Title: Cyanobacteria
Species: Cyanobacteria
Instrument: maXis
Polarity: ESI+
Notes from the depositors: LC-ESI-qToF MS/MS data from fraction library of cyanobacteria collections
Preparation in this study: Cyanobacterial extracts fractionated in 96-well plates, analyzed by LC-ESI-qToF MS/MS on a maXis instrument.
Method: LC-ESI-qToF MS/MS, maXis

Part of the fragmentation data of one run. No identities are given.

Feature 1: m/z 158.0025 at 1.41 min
  97.967=9%
  97.995=40%
  106.999=44%
  108.995=10%
  116.005=100%
  117.004=14%
  118.006=9%
  125.008=18%
  133.978=9%
  137.003=23%
  137.998=14%
  142.983=14%
  146.008=44%
  146.998=15%

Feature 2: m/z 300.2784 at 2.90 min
  107.076=3%
  123.118=3%
  140.144=12%
  147.085=4%
  149.034=3%
  152.077=3%
  221.121=3%
  223.118=3%
  232.089=3%
  242.060=3%
  258.069=3%
  268.075=3%
  275.262=4%
  300.278=100%

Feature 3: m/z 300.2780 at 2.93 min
  121.104=6%
  171.120=4%
  175.113=4%
  179.974=5%
  209.157=4%
  212.938=4%
  232.083=4%
  238.989=4%
  260.098=4%
  260.738=4%
  263.736=4%
  263.768=4%
  290.047=4%
  300.277=100%

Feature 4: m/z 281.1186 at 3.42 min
  174.140=6%
  184.096=7%
  188.153=8%
  190.137=6%
  191.074=6%
  203.105=100%
  204.107=9%
  205.126=9%
  215.107=7%
  221.115=11%
  222.117=7%
  229.097=7%
  244.128=10%
  279.149=11%

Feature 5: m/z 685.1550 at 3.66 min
  273.154=10%
  309.088=8%
  319.152=8%
  353.073=94%
  354.077=28%
  355.072=100%
  355.157=12%
  358.078=8%
  380.352=8%
  400.850=8%
  482.788=8%
  539.060=9%
  570.750=9%
  630.697=10%

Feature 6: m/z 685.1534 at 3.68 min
  108.062=5%
  136.972=5%
  168.070=4%
  271.131=6%
  273.144=8%
  274.148=4%
  353.071=100%
  354.076=25%
  355.071=64%
  356.073=24%
  360.088=4%
  371.078=4%
  387.990=4%
  415.832=6%

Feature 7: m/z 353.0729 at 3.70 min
  109.031=5%
  119.082=6%
  174.995=6%
  179.180=6%
  218.834=6%
  234.034=8%
  243.192=5%
  265.093=5%
  273.149=9%
  274.149=7%
  295.111=5%
  313.175=6%
  316.909=5%
  353.073=100%

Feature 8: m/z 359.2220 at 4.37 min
  133.064=48%
  143.079=69%
  147.118=42%
  152.996=39%
  187.117=47%
  257.153=51%
  275.165=41%
  289.921=46%
  295.199=43%
  298.918=45%
  298.976=49%
  316.866=43%
  342.212=100%
  357.200=76%

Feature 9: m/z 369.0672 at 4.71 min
  95.083=11%
  113.026=11%
  155.106=12%
  214.918=18%
  254.069=12%
  270.191=11%
  279.216=12%
  285.938=12%
  329.076=100%
  330.078=20%
  331.072=90%
  351.063=23%
  353.054=13%
  369.070=13%

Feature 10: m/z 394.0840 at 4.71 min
  163.109=9%
  173.092=9%
  205.058=9%
  253.001=12%
  280.932=10%
  351.054=39%
  352.055=11%
  353.056=100%
  354.056=29%
  365.890=9%
  369.064=9%
  370.073=13%
  371.067=35%
  371.174=9%

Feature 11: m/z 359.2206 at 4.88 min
  133.071=4%
  215.098=7%
  229.153=7%
  243.136=5%
  244.139=5%
  257.150=13%
  285.182=5%
  299.199=9%
  314.224=4%
  327.191=7%
  341.204=9%
  342.217=10%
  343.219=5%
  359.219=100%

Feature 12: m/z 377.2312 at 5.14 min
  176.153=11%
  208.155=12%
  235.130=100%
  236.134=23%
  285.917=11%
  289.173=22%
  290.184=96%
  291.186=24%
  319.197=15%
  320.874=11%
  331.184=30%
  359.215=16%
  375.204=21%
  377.228=59%

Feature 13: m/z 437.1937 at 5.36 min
  168.950=10%
  211.057=9%
  214.929=10%
  283.134=11%
  325.892=12%
  331.877=12%
  367.902=10%
  392.874=11%
  396.888=10%
  411.012=12%
  429.032=10%
  435.208=12%
  435.231=16%
  437.191=100%

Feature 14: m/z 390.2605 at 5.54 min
  134.099=7%
  145.059=8%
  161.102=8%
  165.090=12%
  205.084=22%
  223.132=18%
  233.152=7%
  235.131=100%
  275.164=10%
  289.179=39%
  290.176=10%
  292.170=7%
  347.185=22%
  359.219=8%

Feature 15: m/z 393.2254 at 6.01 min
  233.149=22%
  234.155=48%
  235.130=30%
  249.145=25%
  275.161=100%
  276.165=28%
  307.153=16%
  310.200=15%
  347.179=21%
  359.214=81%
  360.223=21%
  375.214=17%
  391.244=15%
  393.224=30%

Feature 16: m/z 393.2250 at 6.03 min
  234.159=28%
  235.130=33%
  249.145=20%
  263.160=21%
  275.160=100%
  276.162=23%
  289.175=25%
  345.204=28%
  346.205=24%
  359.220=45%
  360.223=21%
  375.219=20%
  391.244=32%
  393.222=61%

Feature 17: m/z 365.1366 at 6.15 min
  121.109=12%
  125.096=10%
  146.102=10%
  171.029=10%
  192.155=11%
  211.134=12%
  284.177=10%
  286.315=11%
  305.220=10%
  325.177=10%
  327.934=11%
  332.904=10%
  363.251=69%
  365.138=100%

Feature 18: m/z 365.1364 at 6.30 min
  131.083=4%
  135.118=4%
  167.103=4%
  226.948=6%
  271.148=5%
  310.886=4%
  315.225=8%
  316.225=4%
  321.878=4%
  327.202=4%
  333.050=4%
  334.238=4%
  363.251=16%
  365.136=100%

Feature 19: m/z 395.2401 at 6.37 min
  135.085=11%
  148.086=20%
  189.088=11%
  204.150=11%
  207.100=13%
  221.113=18%
  235.133=64%
  236.132=17%
  249.145=23%
  307.153=14%
  361.238=19%
  392.256=16%
  393.232=14%
  395.241=100%

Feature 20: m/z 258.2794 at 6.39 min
  133.106=5%
  182.077=4%
  185.119=5%
  186.082=5%
  187.930=4%
  188.093=4%
  211.130=4%
  211.151=4%
  236.946=6%
  240.274=4%
  256.268=6%
  256.300=13%
  256.728=4%
  258.279=100%

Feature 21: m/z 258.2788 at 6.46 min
  132.088=6%
  141.162=8%
  162.972=6%
  173.944=7%
  188.019=6%
  190.981=6%
  208.176=6%
  211.961=9%
  215.070=9%
  221.110=9%
  236.961=8%
  256.265=13%
  256.299=89%
  258.279=100%

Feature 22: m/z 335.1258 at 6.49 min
  111.077=6%
  159.083=5%
  189.135=6%
  206.131=5%
  219.073=5%
  246.194=6%
  269.113=5%
  274.190=5%
  275.196=8%
  287.225=6%
  292.157=5%
  293.949=6%
  295.172=5%
  335.125=100%

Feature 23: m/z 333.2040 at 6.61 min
  151.069=9%
  191.102=14%
  232.144=100%
  233.145=13%
  249.148=11%
  261.086=7%
  264.132=10%
  273.146=34%
  274.154=8%
  315.190=10%
  315.228=7%
  326.048=8%
  331.199=7%
  333.203=29%

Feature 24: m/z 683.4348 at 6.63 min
  94.042=2%
  169.084=2%
  185.078=2%
  271.171=2%
  286.308=2%
  301.134=3%
  361.208=2%
  389.209=2%
  390.830=2%
  407.240=3%
  600.148=2%
  634.949=2%
  645.935=2%
  683.436=100%

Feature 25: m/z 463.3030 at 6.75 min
  112.048=8%
  127.039=14%
  152.955=8%
  173.097=7%
  186.085=7%
  297.165=7%
  324.167=9%
  328.164=7%
  337.157=9%
  377.192=10%
  378.191=7%
  433.124=8%
  440.148=7%
  463.302=100%

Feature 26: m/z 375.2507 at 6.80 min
  115.056=7%
  123.042=7%
  161.087=6%
  163.071=6%
  198.163=6%
  247.131=6%
  249.152=6%
  279.156=11%
  288.894=6%
  330.252=6%
  331.190=7%
  360.235=6%
  373.233=8%
  375.251=100%

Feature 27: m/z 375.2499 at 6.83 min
  155.086=3%
  177.103=4%
  203.099=4%
  263.160=4%
  277.162=4%
  279.155=8%
  289.166=4%
  304.130=4%
  319.160=4%
  326.141=4%
  339.107=4%
  356.232=4%
  363.238=4%
  375.250=100%

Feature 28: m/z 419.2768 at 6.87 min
  135.060=5%
  135.082=6%
  149.018=5%
  205.085=5%
  214.105=5%
  251.087=8%
  262.181=6%
  353.970=6%
  359.228=6%
  371.193=5%
  385.232=5%
  394.174=6%
  416.247=5%
  419.278=100%

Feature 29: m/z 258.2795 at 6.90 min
  103.075=6%
  158.065=6%
  161.132=6%
  168.052=7%
  212.936=7%
  213.096=7%
  217.937=7%
  224.142=8%
  227.083=9%
  236.955=7%
  240.270=8%
  256.269=9%
  256.297=10%
  258.279=100%

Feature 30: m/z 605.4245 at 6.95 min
  133.984=10%
  270.309=16%
  293.171=10%
  331.257=11%
  333.224=10%
  334.092=10%
  336.213=11%
  348.093=10%
  392.267=10%
  519.314=10%
  530.412=9%
  547.288=10%
  574.021=9%
  605.422=100%

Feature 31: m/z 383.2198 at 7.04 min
  94.069=10%
  144.105=9%
  175.072=9%
  197.027=9%
  207.072=9%
  210.160=9%
  232.132=9%
  270.313=17%
  285.138=9%
  299.975=9%
  323.268=9%
  339.245=9%
  381.283=12%
  383.217=100%

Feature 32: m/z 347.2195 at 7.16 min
  206.132=34%
  209.113=29%
  220.143=99%
  221.113=100%
  249.141=41%
  250.150=40%
  261.141=37%
  270.315=29%
  287.161=61%
  301.176=78%
  302.182=38%
  317.245=93%
  329.206=36%
  347.214=95%

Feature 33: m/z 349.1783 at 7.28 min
  120.079=7%
  133.101=7%
  153.055=9%
  207.100=23%
  208.102=7%
  246.090=7%
  246.162=7%
  247.129=9%
  259.130=11%
  329.210=7%
  331.167=11%
  334.223=7%
  347.219=10%
  349.176=100%

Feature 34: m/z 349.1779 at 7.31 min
  133.108=8%
  177.026=8%
  207.101=13%
  208.109=8%
  218.132=10%
  226.088=9%
  235.130=10%
  259.126=9%
  289.086=9%
  315.150=8%
  347.171=9%
  347.219=11%
  347.251=9%
  349.177=100%

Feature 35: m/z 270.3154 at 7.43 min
  123.117=8%
  127.070=9%
  135.115=9%
  153.117=8%
  206.932=9%
  211.104=8%
  214.128=8%
  220.090=10%
  223.203=9%
  247.081=10%
  250.141=14%
  256.855=10%
  258.107=8%
  270.317=100%

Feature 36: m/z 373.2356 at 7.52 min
  229.101=6%
  230.120=6%
  245.150=17%
  246.149=7%
  286.191=54%
  287.191=15%
  327.193=24%
  328.199=8%
  336.152=7%
  355.229=9%
  370.240=12%
  371.161=6%
  371.239=8%
  373.235=100%

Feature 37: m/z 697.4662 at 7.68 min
  133.062=8%
  234.160=24%
  235.131=16%
  236.134=7%
  259.132=7%
  275.161=26%
  276.165=13%
  299.171=10%
  315.191=13%
  337.238=11%
  361.235=100%
  362.240=17%
  385.234=36%
  386.240=16%

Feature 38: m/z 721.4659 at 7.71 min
  177.092=8%
  193.085=9%
  195.101=8%
  219.098=42%
  227.032=8%
  234.156=12%
  259.131=30%
  263.131=9%
  275.164=17%
  339.190=12%
  361.234=67%
  385.234=100%
  386.239=32%
  721.473=21%

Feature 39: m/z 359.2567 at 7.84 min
  157.092=2%
  193.083=7%
  233.157=3%
  234.157=5%
  235.131=12%
  237.147=2%
  274.188=9%
  275.163=8%
  276.163=3%
  315.193=9%
  327.165=2%
  343.223=3%
  357.242=2%
  359.255=100%

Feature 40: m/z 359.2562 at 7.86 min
  123.086=3%
  158.962=3%
  191.102=3%
  193.084=4%
  229.127=3%
  234.159=3%
  235.129=11%
  236.135=3%
  273.148=3%
  274.189=6%
  275.160=7%
  303.188=3%
  315.195=12%
  359.255=100%

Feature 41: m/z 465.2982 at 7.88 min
  241.040=8%
  296.098=15%
  309.219=10%
  351.154=19%
  352.162=19%
  353.172=28%
  353.299=13%
  354.172=11%
  377.220=13%
  408.225=46%
  409.234=33%
  410.234=11%
  411.244=10%
  465.299=100%

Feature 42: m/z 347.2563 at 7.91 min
  111.039=8%
  151.075=8%
  173.129=8%
  207.101=8%
  209.122=9%
  215.035=8%
  269.054=10%
  276.937=9%
  288.160=8%
  300.193=8%
  327.235=7%
  332.905=8%
  345.238=12%
  347.256=100%

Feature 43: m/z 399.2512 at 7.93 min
  195.095=13%
  231.138=13%
  235.129=15%
  271.168=29%
  311.193=14%
  312.207=100%
  313.209=25%
  329.209=21%
  353.208=26%
  354.213=16%
  355.230=13%
  357.203=14%
  381.239=19%
  399.252=70%

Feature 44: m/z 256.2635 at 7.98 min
  147.109=3%
  149.056=3%
  151.102=2%
  163.114=4%
  178.988=2%
  194.057=3%
  213.922=2%
  215.201=2%
  222.149=3%
  227.161=3%
  233.048=2%
  234.939=2%
  241.169=2%
  256.263=100%

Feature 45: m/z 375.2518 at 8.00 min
  173.093=7%
  237.146=12%
  238.150=6%
  247.167=11%
  249.146=56%
  250.149=7%
  251.162=6%
  287.198=8%
  288.207=100%
  289.182=7%
  289.210=19%
  320.194=11%
  357.240=15%
  375.250=57%

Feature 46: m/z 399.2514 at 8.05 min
  192.111=14%
  231.139=14%
  232.146=33%
  233.111=12%
  261.149=26%
  272.174=23%
  273.147=14%
  273.182=12%
  299.197=18%
  313.176=100%
  314.179=13%
  381.235=21%
  382.242=12%
  399.251=54%

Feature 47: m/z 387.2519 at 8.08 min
  135.076=19%
  177.088=16%
  191.105=15%
  217.120=45%
  258.160=100%
  259.165=25%
  269.152=16%
  299.160=81%
  300.167=36%
  301.183=21%
  328.167=18%
  369.238=41%
  385.238=35%
  387.251=71%

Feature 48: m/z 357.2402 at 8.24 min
  114.078=9%
  161.135=10%
  195.140=8%
  208.062=8%
  219.140=9%
  238.199=10%
  242.888=8%
  286.301=8%
  288.923=18%
  293.980=8%
  297.100=8%
  304.958=9%
  355.281=11%
  357.241=100%

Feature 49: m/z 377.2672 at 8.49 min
  135.079=16%
  193.083=15%
  193.122=13%
  245.154=14%
  248.174=100%
  249.141=20%
  250.141=16%
  261.182=14%
  277.176=15%
  280.164=14%
  289.178=95%
  359.251=32%
  375.213=23%
  377.269=44%

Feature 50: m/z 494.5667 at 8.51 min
  105.075=7%
  125.095=8%
  140.067=7%
  211.052=7%
  220.933=7%
  253.118=7%
  254.110=7%
  288.919=11%
  305.130=6%
  356.905=7%
  366.218=7%
  387.192=8%
  432.839=7%
  494.567=100%

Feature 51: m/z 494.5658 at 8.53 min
  197.083=4%
  199.043=4%
  226.955=15%
  229.154=5%
  242.888=6%
  288.925=10%
  315.185=6%
  356.904=8%
  372.256=4%
  395.308=5%
  406.241=4%
  456.281=4%
  471.010=4%
  494.564=100%

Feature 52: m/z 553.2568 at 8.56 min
  165.118=5%
  212.065=6%
  220.927=5%
  241.070=5%
  257.082=5%
  258.152=5%
  276.132=5%
  288.925=8%
  302.147=4%
  486.865=5%
  506.799=4%
  510.903=4%
  519.327=5%
  553.255=100%

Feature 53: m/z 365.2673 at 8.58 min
  149.091=11%
  158.963=12%
  165.090=11%
  222.158=19%
  226.951=13%
  235.130=13%
  263.161=86%
  264.166=22%
  265.161=11%
  275.159=9%
  281.172=9%
  291.186=10%
  347.255=10%
  365.268=100%

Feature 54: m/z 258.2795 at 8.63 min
  98.062=7%
  127.056=7%
  129.038=9%
  133.101=8%
  178.062=7%
  196.937=7%
  198.925=6%
  207.118=7%
  215.169=7%
  225.215=6%
  227.119=8%
  232.936=8%
  256.265=14%
  258.281=100%

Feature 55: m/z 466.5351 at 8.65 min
  124.043=6%
  141.962=8%
  200.117=8%
  247.131=6%
  252.017=9%
  256.115=7%
  303.224=7%
  345.165=6%
  407.280=6%
  411.234=6%
  412.292=6%
  422.003=6%
  464.286=11%
  466.535=100%

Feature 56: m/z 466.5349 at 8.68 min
  171.034=8%
  205.047=8%
  235.140=8%
  256.906=8%
  330.910=7%
  340.188=10%
  372.813=7%
  396.905=9%
  397.282=8%
  430.271=7%
  443.206=9%
  463.285=8%
  464.286=10%
  466.535=100%

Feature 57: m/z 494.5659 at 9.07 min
  222.144=4%
  288.915=5%
  332.280=3%
  340.126=4%
  341.287=4%
  352.792=4%
  413.252=3%
  458.951=3%
  477.195=3%
  478.130=4%
  491.385=3%
  492.277=4%
  492.552=4%
  494.565=100%

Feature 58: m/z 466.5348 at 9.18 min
  209.038=3%
  220.104=3%
  240.270=3%
  243.293=3%
  313.953=4%
  360.877=4%
  361.210=3%
  400.807=4%
  401.126=4%
  401.262=3%
  451.303=3%
  464.265=4%
  464.492=3%
  466.532=100%

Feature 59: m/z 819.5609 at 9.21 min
  161.059=9%
  177.087=32%
  203.101=9%
  226.960=16%
  277.141=20%
  377.192=20%
  420.887=10%
  466.536=12%
  477.242=9%
  714.768=10%
  785.554=23%
  801.543=11%
  817.547=10%
  819.560=100%

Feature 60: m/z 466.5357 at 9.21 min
  135.058=5%
  226.957=6%
  242.281=4%
  243.291=4%
  244.151=6%
  251.126=5%
  274.915=4%
  332.950=5%
  391.242=4%
  418.265=4%
  434.312=4%
  435.852=5%
  464.309=5%
  466.533=100%

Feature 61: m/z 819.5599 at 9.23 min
  158.037=8%
  177.087=18%
  189.091=18%
  217.120=10%
  260.131=7%
  277.138=12%
  289.138=15%
  343.182=9%
  378.201=9%
  405.220=7%
  477.243=8%
  513.389=7%
  785.544=12%
  819.552=100%

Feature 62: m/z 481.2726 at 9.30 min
  158.095=7%
  240.910=6%
  407.197=16%
  408.199=10%
  409.220=9%
  411.214=6%
  448.273=100%
  449.277=50%
  450.277=18%
  451.276=7%
  457.119=6%
  464.525=6%
  479.281=9%
  481.268=54%

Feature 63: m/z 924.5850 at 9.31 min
  279.130=4%
  317.926=4%
  407.192=7%
  448.274=51%
  449.275=17%
  450.271=8%
  451.269=5%
  481.270=100%
  482.274=41%
  483.142=4%
  483.270=16%
  484.272=6%
  790.998=5%
  922.015=13%

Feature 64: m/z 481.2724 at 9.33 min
  185.132=7%
  216.930=7%
  361.119=7%
  398.869=7%
  407.195=17%
  408.202=10%
  409.204=8%
  427.265=7%
  443.263=8%
  448.271=100%
  449.275=26%
  450.275=14%
  459.875=7%
  481.272=63%

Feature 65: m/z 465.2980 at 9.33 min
  256.879=13%
  265.033=13%
  370.248=14%
  391.219=35%
  392.222=20%
  409.238=13%
  412.328=13%
  417.277=67%
  432.299=100%
  433.303=28%
  434.306=17%
  435.308=12%
  447.293=15%
  465.292=42%

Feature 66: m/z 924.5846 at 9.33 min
  320.949=8%
  321.028=8%
  378.181=7%
  407.190=18%
  408.197=8%
  448.271=24%
  449.276=10%
  450.275=8%
  481.272=100%
  482.272=28%
  483.266=20%
  484.271=12%
  922.008=20%
  923.008=9%

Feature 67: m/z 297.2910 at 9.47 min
  158.963=15%
  164.939=7%
  183.145=6%
  214.889=7%
  224.884=8%
  226.956=13%
  238.817=6%
  256.263=100%
  257.130=7%
  257.267=37%
  258.274=13%
  264.141=7%
  293.195=7%
  295.083=7%

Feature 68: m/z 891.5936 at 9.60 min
  128.957=4%
  226.952=6%
  408.208=36%
  408.829=4%
  409.216=15%
  410.214=4%
  411.215=4%
  465.277=100%
  466.279=45%
  466.348=4%
  466.537=11%
  467.276=15%
  467.536=5%
  494.566=4%

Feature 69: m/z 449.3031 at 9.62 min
  158.974=6%
  226.961=7%
  241.157=5%
  243.939=5%
  337.175=19%
  349.180=7%
  377.210=11%
  392.230=57%
  393.237=64%
  393.415=6%
  394.240=33%
  403.833=6%
  447.277=8%
  449.302=100%

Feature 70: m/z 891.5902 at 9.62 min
  265.089=2%
  317.993=3%
  344.984=2%
  408.206=16%
  409.210=9%
  410.202=3%
  444.652=4%
  464.264=3%
  465.275=100%
  466.278=33%
  466.531=13%
  467.272=14%
  468.281=4%
  491.481=3%

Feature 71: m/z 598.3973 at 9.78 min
  216.921=8%
  226.957=17%
  382.112=8%
  383.249=7%
  436.069=7%
  528.172=8%
  550.757=8%
  595.276=13%
  595.409=8%
  595.864=8%
  595.917=14%
  596.401=10%
  596.590=8%
  598.395=100%

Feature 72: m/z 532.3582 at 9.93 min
  226.951=6%
  228.956=6%
  298.154=7%
  362.918=6%
  381.292=6%
  397.213=6%
  430.910=9%
  465.222=8%
  489.239=7%
  492.232=6%
  512.222=6%
  521.362=8%
  521.866=7%
  532.358=100%

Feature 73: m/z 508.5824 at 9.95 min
  200.861=5%
  200.954=4%
  226.954=4%
  299.299=4%
  306.900=5%
  371.162=4%
  382.715=4%
  397.221=8%
  398.229=5%
  446.702=6%
  448.243=4%
  486.846=5%
  506.556=5%
  508.580=100%

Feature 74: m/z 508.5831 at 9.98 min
  133.092=9%
  217.129=10%
  226.950=8%
  292.854=6%
  329.249=9%
  376.835=7%
  421.231=6%
  441.292=7%
  461.824=9%
  469.788=7%
  476.802=9%
  506.223=7%
  506.569=12%
  508.580=100%

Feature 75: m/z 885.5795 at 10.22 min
  92.974=7%
  301.139=10%
  410.473=13%
  413.264=65%
  414.269=22%
  450.860=7%
  494.566=76%
  495.300=100%
  495.570=17%
  496.300=27%
  496.571=7%
  497.314=12%
  819.786=7%
  885.591=14%

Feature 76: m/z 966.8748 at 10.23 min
  158.962=8%
  217.928=7%
  226.952=20%
  288.924=11%
  451.384=9%
  494.417=10%
  494.564=100%
  495.300=39%
  495.569=51%
  495.660=10%
  496.298=15%
  496.570=11%
  883.716=8%
  966.879=14%

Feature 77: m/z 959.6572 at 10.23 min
  158.963=13%
  226.955=18%
  243.947=13%
  413.267=100%
  414.263=37%
  415.269=9%
  420.901=9%
  480.858=9%
  494.559=14%
  495.295=14%
  508.582=11%
  569.377=33%
  570.382=30%
  634.863=12%

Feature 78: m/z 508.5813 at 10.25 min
  158.962=5%
  226.955=5%
  270.312=8%
  271.318=4%
  302.216=4%
  398.778=5%
  413.262=6%
  414.273=4%
  414.774=4%
  486.319=5%
  499.852=4%
  506.324=6%
  506.556=11%
  508.581=100%

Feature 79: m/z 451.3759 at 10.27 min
  117.069=2%
  187.106=3%
  226.952=3%
  228.229=2%
  250.878=2%
  259.032=3%
  308.099=2%
  320.857=3%
  410.944=3%
  413.263=5%
  416.462=3%
  430.923=2%
  449.265=2%
  451.376=100%

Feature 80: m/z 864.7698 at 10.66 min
  158.965=18%
  226.951=15%
  318.911=9%
  362.933=11%
  366.904=11%
  394.352=12%
  442.303=15%
  484.334=10%
  522.601=100%
  523.600=53%
  524.605=24%
  728.783=11%
  750.943=9%
  797.247=11%

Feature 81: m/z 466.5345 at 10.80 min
  90.977=6%
  128.957=7%
  214.257=6%
  217.107=6%
  226.952=10%
  242.297=7%
  243.283=6%
  244.928=6%
  397.227=6%
  408.428=6%
  431.809=7%
  438.023=6%
  441.361=6%
  466.535=100%

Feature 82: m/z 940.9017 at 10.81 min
  158.967=12%
  217.080=8%
  226.951=49%
  230.003=8%
  352.826=9%
  362.923=10%
  430.919=16%
  498.905=11%
  522.597=100%
  523.603=36%
  524.600=12%
  634.886=9%
  830.698=9%
  864.730=9%

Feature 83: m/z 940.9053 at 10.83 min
  226.952=22%
  226.991=8%
  259.180=8%
  362.922=9%
  520.576=11%
  522.599=100%
  522.685=8%
  523.599=53%
  524.604=20%
  566.884=10%
  582.778=8%
  583.874=7%
  634.875=15%
  760.773=9%

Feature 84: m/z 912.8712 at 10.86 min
  158.960=14%
  200.957=11%
  203.104=7%
  226.949=41%
  362.927=11%
  430.913=11%
  440.331=7%
  441.300=8%
  494.563=100%
  495.571=25%
  496.568=8%
  510.862=7%
  595.242=7%
  766.752=9%

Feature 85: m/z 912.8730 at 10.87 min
  158.963=19%
  177.054=12%
  203.044=10%
  226.952=16%
  242.918=10%
  362.921=14%
  422.886=10%
  430.942=9%
  432.911=9%
  494.562=100%
  495.167=9%
  495.564=52%
  496.564=10%
  690.835=9%

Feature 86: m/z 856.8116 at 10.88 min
  158.967=12%
  217.000=5%
  226.949=9%
  230.977=5%
  315.154=11%
  438.500=48%
  439.507=16%
  440.503=8%
  441.296=100%
  442.298=26%
  458.787=6%
  702.867=6%
  780.129=5%
  853.555=7%

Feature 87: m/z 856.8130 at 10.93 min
  226.951=9%
  243.946=4%
  315.152=7%
  430.911=6%
  438.501=25%
  439.506=11%
  440.097=4%
  440.504=6%
  441.296=100%
  442.299=33%
  494.556=4%
  515.894=6%
  583.880=5%
  728.774=4%

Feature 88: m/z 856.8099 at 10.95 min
  67.002=5%
  158.963=7%
  226.952=20%
  315.151=6%
  362.921=5%
  438.500=31%
  439.504=16%
  440.494=4%
  441.295=100%
  442.299=20%
  443.299=6%
  447.879=4%
  482.309=4%
  776.796=4%

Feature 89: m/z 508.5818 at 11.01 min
  185.900=2%
  226.953=4%
  256.303=2%
  284.859=1%
  303.159=1%
  306.892=3%
  308.890=1%
  438.185=1%
  441.299=12%
  442.304=4%
  505.342=3%
  505.813=1%
  506.532=2%
  508.582=100%

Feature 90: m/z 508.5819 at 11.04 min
  226.954=4%
  231.917=2%
  242.302=2%
  256.295=2%
  270.311=2%
  318.798=2%
  372.176=2%
  441.299=24%
  442.298=5%
  456.869=2%
  462.168=2%
  482.330=2%
  506.536=3%
  508.582=100%

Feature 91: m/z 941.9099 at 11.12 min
  158.968=13%
  200.959=8%
  226.953=25%
  352.842=8%
  362.928=11%
  363.936=8%
  430.921=12%
  441.289=14%
  522.595=100%
  522.690=8%
  523.602=37%
  524.603=8%
  566.890=10%
  818.824=8%
